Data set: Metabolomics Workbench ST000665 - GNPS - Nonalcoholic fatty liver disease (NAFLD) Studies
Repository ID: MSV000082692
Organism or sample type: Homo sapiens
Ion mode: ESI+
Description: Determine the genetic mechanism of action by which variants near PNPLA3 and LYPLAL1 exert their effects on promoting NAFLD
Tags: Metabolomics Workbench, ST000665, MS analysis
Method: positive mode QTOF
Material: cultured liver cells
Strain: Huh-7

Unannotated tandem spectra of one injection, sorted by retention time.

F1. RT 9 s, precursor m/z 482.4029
59.0600 = 0.01
88.0784 = 0.04
89.0614 = 0.08
89.0738 = 0.01
133.0840 = 0.13
177.1137 = 0.07
195.0329 = 0.02
195.1250 = 0.03
225.0620 = 0.02
239.1451 = 0.05
272.9863 = 0.02
283.0342 = 0.02
283.1752 = 0.44
283.2135 = 0.03
299.0771 = 0.01
317.9170 = 0.03
317.9598 = 0.01
361.9172 = 0.04
361.9802 = 0.05
421.9935 = 0.02
465.3840 = 0.13
482.4084 = 1.00

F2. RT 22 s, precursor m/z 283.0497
71.0380 = 0.27
88.0642 = 0.17
96.9523 = 0.05
105.0885 = 0.03
114.9589 = 0.41
137.0444 = 0.05
171.0246 = 0.20
177.0441 = 1.00
223.1067 = 0.07
227.0838 = 0.05
227.0930 = 0.07

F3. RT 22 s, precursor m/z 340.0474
71.0386 = 0.12
73.0360 = 0.08
73.0449 = 0.01
88.0643 = 0.13
90.0604 = 0.05
105.0915 = 0.02
126.0397 = 0.02
141.0659 = 0.04
144.9592 = 0.01
144.9762 = 0.01
177.0435 = 0.33
179.0394 = 1.00
181.0375 = 0.36
196.0699 = 0.03
230.0470 = 0.02
232.0422 = 0.07
234.0447 = 0.05
285.0489 = 0.07
287.0402 = 0.12
288.1550 = 0.02
305.1872 = 0.02
323.1717 = 0.03

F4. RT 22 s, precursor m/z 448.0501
88.0673 = 0.04
90.0614 = 0.18
177.0409 = 0.90
179.0409 = 1.00
181.0367 = 0.57
181.9978 = 0.06
285.0453 = 0.36
286.7791 = 0.22
287.0433 = 0.94
288.7710 = 0.22
289.0412 = 0.55
340.0464 = 0.83
342.0177 = 0.20
342.0408 = 0.52
413.2122 = 0.35

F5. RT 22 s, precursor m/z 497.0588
112.8972 = 0.95
172.8537 = 0.98
179.0435 = 0.20
227.8528 = 0.22
283.0496 = 1.00
333.8523 = 0.54

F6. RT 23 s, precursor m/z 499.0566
96.9215 = 0.04
112.8954 = 0.91
114.8878 = 0.19
166.9514 = 0.06
236.9133 = 0.27
260.9261 = 0.65
276.9019 = 1.00
286.7731 = 0.30
334.8962 = 0.08
335.1209 = 0.08
339.7721 = 0.25
365.1017 = 0.34
390.7000 = 0.09
416.8706 = 0.36

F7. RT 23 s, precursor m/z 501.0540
112.8957 = 1.00
114.8927 = 0.50
254.8581 = 0.28
260.9268 = 0.42
262.7556 = 0.26
262.9799 = 0.19
268.8297 = 0.31
268.8401 = 0.17
276.9030 = 0.29
278.9001 = 0.19
278.9611 = 0.53
286.7677 = 0.29
288.7725 = 0.44
320.7118 = 0.31
336.9179 = 0.56
360.9574 = 0.85
390.7098 = 0.29
394.7640 = 0.46
400.8908 = 0.23
402.7198 = 0.17
418.8480 = 0.40
418.9952 = 0.24

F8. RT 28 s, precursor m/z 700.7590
112.8944 = 0.12
136.9421 = 0.18
176.8757 = 0.03
210.8719 = 0.16
234.9164 = 0.28
308.8501 = 1.00
310.8453 = 0.07
316.9246 = 0.04
332.8932 = 0.36
332.9401 = 0.02
362.7298 = 0.02
406.8259 = 0.41
440.9111 = 0.03
496.8977 = 0.05
503.2209 = 0.04
504.8043 = 0.73
528.8539 = 0.05
542.7599 = 0.10
586.8160 = 0.04
602.7806 = 0.95
640.7603 = 0.03
700.7641 = 0.34

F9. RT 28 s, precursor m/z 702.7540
136.9402 = 0.11
176.8732 = 0.16
210.8773 = 0.07
212.8679 = 0.12
234.9209 = 0.33
236.9184 = 0.07
308.8546 = 0.26
310.8469 = 0.56
332.8964 = 0.28
334.8872 = 0.10
348.7842 = 0.08
406.8334 = 0.12
408.8073 = 0.12
422.9520 = 0.08
432.8769 = 0.09
446.7633 = 0.10
504.8159 = 0.07
506.8027 = 0.57
544.7506 = 0.11
604.7791 = 1.00
642.7121 = 0.18
702.7543 = 0.28

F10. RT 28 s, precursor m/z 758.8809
136.9409 = 0.30
218.9433 = 0.24
234.9154 = 0.19
292.8785 = 0.39
300.9397 = 0.18
308.8569 = 0.40
316.9215 = 0.67
332.8899 = 0.28
382.9514 = 0.32
398.9183 = 0.55
398.9264 = 0.16
464.7791 = 0.73
480.9250 = 0.35
496.9010 = 0.51
562.7621 = 1.00
562.9243 = 0.70
578.8801 = 0.31
578.9165 = 0.43
594.8859 = 0.28
660.7499 = 0.40
660.9166 = 0.38
758.8790 = 0.77

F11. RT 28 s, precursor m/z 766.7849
176.8750 = 0.21
210.8694 = 0.18
234.9245 = 0.11
292.8783 = 1.00
308.8479 = 0.25
316.9229 = 0.37
332.8842 = 0.21
332.8984 = 0.19
390.8621 = 0.25
472.8475 = 0.29
472.8732 = 0.23
488.8116 = 0.12
488.8312 = 0.47
570.8306 = 0.29
570.8398 = 0.16
570.8640 = 0.13
570.8758 = 0.21
586.8096 = 0.45
668.7439 = 0.14
668.8009 = 0.28
668.8311 = 0.27
766.7861 = 0.71

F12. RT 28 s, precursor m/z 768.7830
176.8725 = 0.15
234.9122 = 0.19
292.8763 = 0.15
294.8762 = 0.23
310.8490 = 0.19
332.8914 = 0.29
356.8697 = 0.18
392.8482 = 0.21
392.9075 = 1.00
474.8898 = 0.31
490.8494 = 0.24
528.8887 = 0.13
572.8373 = 0.54
572.8912 = 0.27
588.8049 = 0.24
596.8398 = 0.18
610.7602 = 0.14
610.7811 = 0.24
670.7854 = 0.20
670.8888 = 0.15
708.7520 = 0.25
768.7816 = 0.34

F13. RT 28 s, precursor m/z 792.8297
136.9395 = 0.43
176.8762 = 0.43
234.9164 = 0.45
316.9179 = 1.00
318.9186 = 0.63
332.8893 = 0.42
334.8869 = 0.36
340.8774 = 0.41
356.8584 = 0.53
438.8586 = 0.39
454.8338 = 0.32
498.9038 = 0.50
512.8815 = 0.36
536.8450 = 0.35
596.8728 = 0.34
612.8379 = 0.34
612.8635 = 0.37
628.7843 = 0.52
634.8084 = 0.73
694.8196 = 0.63
732.8029 = 0.37
792.8248 = 0.79

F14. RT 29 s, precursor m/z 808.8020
136.9391 = 0.21
176.8733 = 0.21
176.8851 = 0.34
234.9144 = 0.64
316.9191 = 0.33
332.9037 = 0.51
334.8911 = 0.30
356.8633 = 0.31
372.8404 = 0.24
432.8632 = 0.72
454.8167 = 0.24
454.8394 = 0.26
514.8395 = 0.39
528.8537 = 0.42
530.8387 = 0.52
611.8524 = 0.20
612.8513 = 1.00
650.7755 = 0.26
686.6873 = 0.37
710.8129 = 0.22
748.7457 = 0.31
748.7700 = 0.50

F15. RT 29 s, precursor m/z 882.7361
180.9723 = 0.23
234.9186 = 0.13
308.8412 = 0.31
310.8403 = 0.31
392.8972 = 0.86
506.8064 = 0.74
566.7323 = 0.41
588.7750 = 0.21
686.7686 = 0.23
742.6276 = 0.36
762.6020 = 0.12
762.6373 = 0.36
784.7263 = 0.37
822.5405 = 0.12
822.6931 = 1.00
822.7944 = 1.00
865.3914 = 0.38
865.4101 = 0.26

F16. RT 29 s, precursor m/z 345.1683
94.9288 = 0.03
120.9983 = 0.02
136.9412 = 0.15
136.9760 = 0.59
154.0703 = 0.04
176.8746 = 0.03
180.9669 = 0.10
196.1774 = 0.03
212.8608 = 0.02
245.1242 = 0.03
247.0182 = 0.04
247.1107 = 0.11
247.1240 = 0.03
258.9362 = 0.04
262.9756 = 0.15
263.0069 = 0.04
270.8210 = 0.04
284.8523 = 0.06
300.9826 = 0.34
327.1762 = 0.05
328.0857 = 0.39
345.1656 = 1.00

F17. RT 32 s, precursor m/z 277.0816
96.9252 = 0.08
98.9746 = 1.00
112.8935 = 0.27
115.0442 = 0.06
123.1179 = 0.06
145.1147 = 0.25
146.1187 = 0.06
157.0159 = 0.55
157.0492 = 0.37
158.0156 = 0.21
159.0299 = 0.13
180.9787 = 0.03
203.0966 = 0.33
216.9291 = 0.08
217.0166 = 0.89
217.0379 = 0.13
217.0519 = 0.21
217.0840 = 0.04

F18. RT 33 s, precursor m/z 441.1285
59.0613 = 0.05
116.9689 = 0.03
152.9980 = 0.03
195.0335 = 0.15
364.1895 = 0.03
396.9487 = 0.04
441.1306 = 1.00

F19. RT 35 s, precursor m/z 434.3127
59.0625 = 0.06
69.0344 = 0.02
91.0550 = 0.01
107.0862 = 0.03
108.0896 = 0.02
119.0859 = 0.42
120.0893 = 0.29
121.0935 = 0.07
129.0549 = 0.02
135.0803 = 0.17
136.0842 = 0.11
137.0856 = 0.04
147.0635 = 0.02
148.0689 = 0.01
281.1387 = 0.02
282.1439 = 0.05
283.1450 = 0.06
297.1266 = 0.01
399.2101 = 0.02
416.2209 = 0.04
417.2182 = 1.00
434.3134 = 0.40

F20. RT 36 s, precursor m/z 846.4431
119.0858 = 0.12
135.0804 = 0.04
281.1394 = 0.07
295.1181 = 0.02
397.2003 = 0.02
415.2117 = 1.00
432.2385 = 0.43
846.4447 = 0.17

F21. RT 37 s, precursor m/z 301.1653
55.0201 = 0.25
59.0616 = 0.02
113.0599 = 1.00
132.9347 = 0.01
180.9796 = 0.72
188.9962 = 0.01
196.9963 = 0.02
198.9863 = 0.11
218.9421 = 0.04
245.0565 = 0.03
284.1606 = 0.04
301.1621 = 0.08

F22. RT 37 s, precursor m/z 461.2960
107.0864 = 0.01
108.0898 = 0.02
119.0856 = 0.55
120.0888 = 0.27
129.0542 = 0.02
133.0644 = 0.01
135.0809 = 0.15
136.0844 = 0.09
147.0643 = 0.02
281.1401 = 0.07
282.1406 = 0.08
295.1215 = 0.01
296.1198 = 0.02
398.2030 = 0.01
415.2112 = 0.10
416.2154 = 1.00

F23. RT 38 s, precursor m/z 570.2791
116.9666 = 0.15
134.9829 = 0.03
139.9145 = 0.02
152.9857 = 0.02
156.0408 = 0.05
156.1139 = 0.06
195.0364 = 1.00
570.2875 = 0.86

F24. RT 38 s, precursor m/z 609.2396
116.9672 = 0.10
134.9779 = 0.02
152.9880 = 0.02
195.0359 = 1.00
609.2393 = 0.32

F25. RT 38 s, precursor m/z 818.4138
105.0698 = 0.02
119.0854 = 0.12
121.0645 = 0.01
135.0793 = 0.05
267.1234 = 0.03
281.1442 = 0.07
295.1180 = 0.04
387.1802 = 0.21
397.1958 = 0.02
404.2074 = 0.11
415.2116 = 1.00
432.2386 = 0.56
453.1633 = 0.02
454.1744 = 0.04
756.2066 = 0.01
818.4123 = 0.18

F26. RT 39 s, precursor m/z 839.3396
425.1376 = 0.23
451.7369 = 0.02
453.1684 = 1.00
839.3474 = 0.11

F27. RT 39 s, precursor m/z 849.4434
119.0858 = 0.21
120.0894 = 0.11
121.0908 = 0.02
135.0807 = 0.05
136.0833 = 0.03
278.1086 = 0.01
281.1393 = 0.06
282.1414 = 0.06
283.1441 = 0.04
399.2050 = 0.01
415.2124 = 0.53
416.2151 = 0.99
417.2176 = 1.00
418.2209 = 0.44
432.2373 = 0.26
433.2422 = 0.48
434.2444 = 0.48
434.3128 = 0.04
435.2491 = 0.25
435.3147 = 0.05
453.1662 = 0.06
849.4532 = 0.59

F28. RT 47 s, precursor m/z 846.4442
119.0855 = 0.11
135.0803 = 0.03
281.1391 = 0.06
295.1169 = 0.01
397.2004 = 0.01
415.2113 = 1.00
432.2373 = 0.50
846.4415 = 0.21

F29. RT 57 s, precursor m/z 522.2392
260.9926 = 0.06
337.0241 = 0.12
393.0865 = 0.41
449.1490 = 1.00
466.1770 = 0.02
505.2140 = 0.06
522.2387 = 0.12

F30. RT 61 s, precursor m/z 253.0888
58.8880 = 0.01
59.0632 = 0.42
88.9370 = 0.04
92.9305 = 0.02
114.9510 = 0.05
116.9679 = 0.86
134.9772 = 0.04
152.9889 = 0.02
195.0353 = 1.00
